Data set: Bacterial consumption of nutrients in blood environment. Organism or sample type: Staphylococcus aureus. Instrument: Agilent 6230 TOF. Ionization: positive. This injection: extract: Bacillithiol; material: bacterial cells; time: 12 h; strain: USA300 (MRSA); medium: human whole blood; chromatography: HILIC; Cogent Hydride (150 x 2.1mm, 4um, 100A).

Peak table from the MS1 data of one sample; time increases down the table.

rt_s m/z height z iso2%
1292 249.107 2.5e4 - -
1292 233.080 1.6e4 - -
1292 280.168 1.2e4 - -
1293 235.108 1.5e4 - -
1293 313.159 1.2e4 - -
1293 199.083 1.1e4 - -
1293 266.110 8.4e3 - -
1294 192.070 1.3e4 - -
1295 277.124 1.3e4 - -
1295 240.124 9.5e3 - -
1296 248.090 1.4e4 - -
1296 158.010 9.6e3 - -
1296 294.015 8.8e3 - -
1298 241.093 3.5e4 - -
1298 291.110 1.1e4 - -
1298 147.002 8.7e3 - -
1299 233.077 1.7e4 - -
1299 236.118 1.1e4 - -
1299 254.118 9.5e3 - -
1300 192.073 1.4e4 - -
1300 172.087 1.1e4 - -
1300 224.105 8.5e3 - -
1301 113.044 9.3e3 - -
1303 241.097 3.7e4 - -
1303 228.098 3.3e4 - -
1303 279.122 1.4e4 - -
1303 199.085 1.1e4 - -
1305 173.069 4.1e4 - -
1305 297.151 1.4e4 - -
1305 292.144 8.0e3 - -
1306 223.103 2.2e4 - -
1306 322.189 1.7e4 - -
1306 232.102 1.5e4 - -
1307 200.055 1.4e4 - -
1307 206.146 1.1e4 - -
1307 312.154 9.2e3 - -
1307 199.127 9.2e3 - -
1309 295.155 4.3e4 - -
1309 263.093 2.1e4 - -
1309 200.007 1.7e4 - -
1309 328.968 8.6e3 - -
1311 205.056 1.6e4 - -
1311 192.068 1.5e4 - -
1312 246.067 2.3e4 - -
1312 248.088 1.4e4 - -
1313 280.172 1.2e4 - -
1313 113.047 1.0e4 - -
1313 252.989 9.3e3 - -
1315 337.053 1.3e4 - -
1315 278.145 9.9e3 - -
1315 189.063 9.2e3 - -
1317 278.214 1.6e4 - -
1317 112.553 1.6e4 - -
1317 175.042 9.4e3 - -
1317 150.571 7.9e3 - -
1318 279.126 1.5e4 - -
1318 297.157 1.5e4 - -
1318 312.152 1.1e4 - -
1318 316.977 9.0e3 - -
1318 302.130 9.0e3 - -
1320 291.104 1.1e4 - -
1320 325.157 1.0e4 - -
1320 319.137 7.9e3 - -
1321 147.000 8.7e3 - -
1322 327.138 1.5e4 - -
1323 182.096 2.1e4 - -
1324 235.113 1.5e4 - -
1324 104.060 1.1e4 - -
1324 278.147 9.3e3 - -
1325 212.103 1.0e4 - -
1325 264.111 7.8e3 - -
1326 293.138 2.9e4 - -
1326 313.160 1.3e4 - -
1326 146.574 8.3e3 - -
1327 276.990 8.7e3 - -
1328 305.118 1.2e4 - -
1328 254.114 1.0e4 - -
1329 159.012 2.3e4 - -
1329 192.075 1.2e4 - -
1329 272.102 1.1e4 - -
1329 329.156 9.4e3 - -
1330 200.028 1.6e4 - -
1330 224.109 8.2e3 - -
1330 321.023 8.1e3 - -
1331 280.163 1.1e4 - -
1332 199.085 1.1e4 - -
1332 280.167 1.1e4 - -
1332 219.058 8.9e3 - -
1333 205.059 1.8e4 - -
1333 233.084 1.7e4 - -
1333 291.109 1.2e4 - -
1334 327.133 1.6e4 - -
1334 246.123 1.5e4 - -
1334 142.071 1.1e4 - -
1334 316.978 8.3e3 - -
1335 236.123 1.2e4 - -
1335 204.125 9.2e3 - -
1335 189.064 8.2e3 - -
1336 132.081 3.2e4 - -
1336 302.971 1.2e4 - -
1337 235.111 1.5e4 - -
1337 281.135 1.4e4 - -
1337 212.105 9.9e3 - -
1338 173.070 4.1e4 - -
1338 297.152 1.4e4 - -
1339 232.103 1.6e4 - -
1339 172.091 1.1e4 - -
1339 319.139 8.0e3 - -
1340 149.120 2.9e4 - -
1340 142.068 1.1e4 - -
1340 113.049 9.4e3 - -
1341 210.102 2.5e4 - -
1341 229.055 1.8e4 - -
1341 234.114 1.6e4 - -
1342 272.966 9.9e3 - -
1343 323.159 1.1e4 - -
1344 248.090 1.4e4 - -
1344 216.083 9.2e3 - -
1345 175.045 8.9e3 - -
1346 263.096 2.1e4 - -
1347 281.131 1.4e4 - -
1347 337.052 1.3e4 - -
1347 158.012 9.5e3 - -
1348 246.067 2.3e4 - -
1348 277.128 1.3e4 - -
1348 337.056 1.2e4 - -
1348 305.118 1.2e4 - -
1348 189.061 9.4e3 - -
1349 246.122 1.5e4 - -
1349 172.087 1.1e4 - -
1349 212.102 9.7e3 - -
1350 316.977 8.3e3 - -
1350 266.109 8.0e3 - -
1351 278.214 1.7e4 - -
1351 328.970 9.3e3 - -
1352 235.115 1.8e4 - -
1352 192.071 1.3e4 - -
1352 272.103 1.2e4 - -
1352 240.125 1.1e4 - -
1353 115.551 8.0e3 - -
1353 256.113 7.8e3 - -
1354 285.114 1.8e4 - -
1354 254.116 1.0e4 - -
1355 216.086 9.0e3 - -
1356 149.117 2.8e4 - -
1357 252.990 8.8e3 - -
1359 295.207 2.0e4 - -
1359 322.189 1.7e4 - -
1360 262.098 1.4e4 - -
1360 329.157 1.0e4 - -
1360 154.070 7.8e3 - -
1361 232.107 1.8e4 - -
1361 321.027 8.6e3 - -
1362 182.096 2.1e4 - -
1362 248.086 1.4e4 - -
1362 277.134 1.3e4 - -
1362 273.084 1.0e4 - -
1362 175.047 7.8e3 - -
1363 149.120 2.9e4 - -
1363 223.104 2.3e4 - -
1363 76.036 2.1e4 - -
1363 323.155 1.1e4 - -
1364 270.115 1.3e4 - -
1364 142.068 1.1e4 - -
1365 177.593 8.1e3 - -
1366 76.038 2.0e4 - -
1366 246.123 1.5e4 - -
1366 337.048 1.2e4 - -
1367 325.152 9.9e3 - -
1367 266.111 8.6e3 - -
1368 56.975 1.6e4 - -
1369 280.165 1.0e4 - -
1370 241.099 3.6e4 - -
1370 113.047 1.1e4 - -
1371 272.099 1.2e4 - -
1372 268.125 1.1e4 - -
1372 276.089 9.7e3 - -
1373 299.106 8.3e3 - -
1374 312.150 1.1e4 - -
1374 323.160 1.0e4 - -
1375 219.056 1.0e4 - -
1376 232.103 1.7e4 - -
1377 322.190 1.6e4 - -
1378 233.081 1.7e4 - -
1378 277.130 1.3e4 - -
1378 272.104 1.2e4 - -
1378 328.970 9.1e3 - -
1379 246.067 2.2e4 - -
1379 92.067 1.5e4 - -
1379 329.159 1.0e4 - -
1380 149.119 2.9e4 - -
1380 278.214 1.7e4 - -
1381 327.133 1.6e4 - -
1381 200.031 1.6e4 - -
1381 281.135 1.4e4 - -
1381 189.062 9.3e3 - -
1382 171.090 2.0e4 - -
1382 234.113 1.4e4 - -
1382 297.152 1.4e4 - -
1382 212.103 1.0e4 - -
1383 272.101 1.2e4 - -
1383 270.118 1.1e4 - -
1384 235.118 1.9e4 - -
1384 233.085 1.7e4 - -
1384 310.196 1.3e4 - -
1384 185.597 1.3e4 - -
1384 236.119 1.3e4 - -
1385 264.111 8.1e3 - -
1386 171.088 2.2e4 - -
1386 159.012 2.1e4 - -
1386 172.087 1.1e4 - -
1386 248.152 8.5e3 - -
1387 241.100 3.6e4 - -
1387 362.982 8.0e3 - -
1389 281.139 1.4e4 - -
1389 273.078 1.1e4 - -
1389 323.157 9.9e3 - -
1390 246.066 2.3e4 - -
1390 200.007 1.5e4 - -
1390 224.104 8.9e3 - -
1391 270.115 1.4e4 - -
1391 321.029 8.7e3 - -
1392 192.072 1.5e4 - -
1392 297.149 1.2e4 - -
1392 291.105 1.2e4 - -
1392 272.103 1.2e4 - -
1393 278.199 1.7e4 - -
1393 234.116 1.4e4 - -
1394 263.094 2.1e4 - -
1395 115.079 1.4e4 - -
1395 266.117 8.0e3 - -
1396 182.098 2.2e4 - -
1396 325.158 1.1e4 - -
1397 307.126 1.5e4 - -
1397 248.082 1.3e4 - -
1398 369.197 7.9e3 - -
1399 216.083 9.3e3 - -
1399 266.112 8.5e3 - -
1400 279.127 1.6e4 - -
1400 179.540 1.0e4 - -
1401 296.155 1.0e4 - -
1402 196.098 1.5e4 - -
1402 280.158 1.1e4 - -
1403 278.213 1.6e4 - -
1403 246.123 1.5e4 - -
1403 297.153 1.3e4 - -
1403 345.013 8.0e3 - -
1404 268.128 9.5e3 - -
1405 241.098 3.6e4 - -
1407 322.185 1.6e4 - -
1407 273.076 9.7e3 - -
1408 297.149 1.4e4 - -
1408 315.031 1.1e4 - -
1408 252.990 9.1e3 - -
1408 224.107 8.5e3 - -
1408 321.029 8.2e3 - -
1409 262.098 1.4e4 - -
1409 276.990 9.2e3 - -
1411 285.116 1.7e4 - -
1411 170.075 1.6e4 - -
1411 234.116 1.5e4 - -
1411 200.033 1.5e4 - -
1411 292.147 7.8e3 - -
1412 232.108 1.6e4 - -
1412 145.011 7.7e3 - -
1414 305.121 1.2e4 - -
1416 189.062 9.6e3 - -
1416 104.064 8.5e3 - -
1419 337.054 1.4e4 - -
1419 277.128 1.3e4 - -
1419 270.119 1.2e4 - -
1420 322.184 1.5e4 - -
1420 172.087 1.2e4 - -
1420 362.980 8.2e3 - -
1421 263.093 2.1e4 - -
1421 212.107 9.4e3 - -
1421 266.113 8.7e3 - -
1421 345.016 7.9e3 - -
1422 240.125 1.0e4 - -
1422 276.989 7.8e3 - -
1424 252.991 8.3e3 - -
1425 142.071 1.1e4 - -
1425 175.043 8.4e3 - -
1426 216.091 9.6e3 - -
1427 319.141 9.5e3 - -
1428 285.113 1.6e4 - -
1429 113.047 1.0e4 - -
1429 351.171 8.2e3 - -
1430 189.065 8.3e3 - -
1431 278.200 1.7e4 - -
1431 170.073 1.3e4 - -
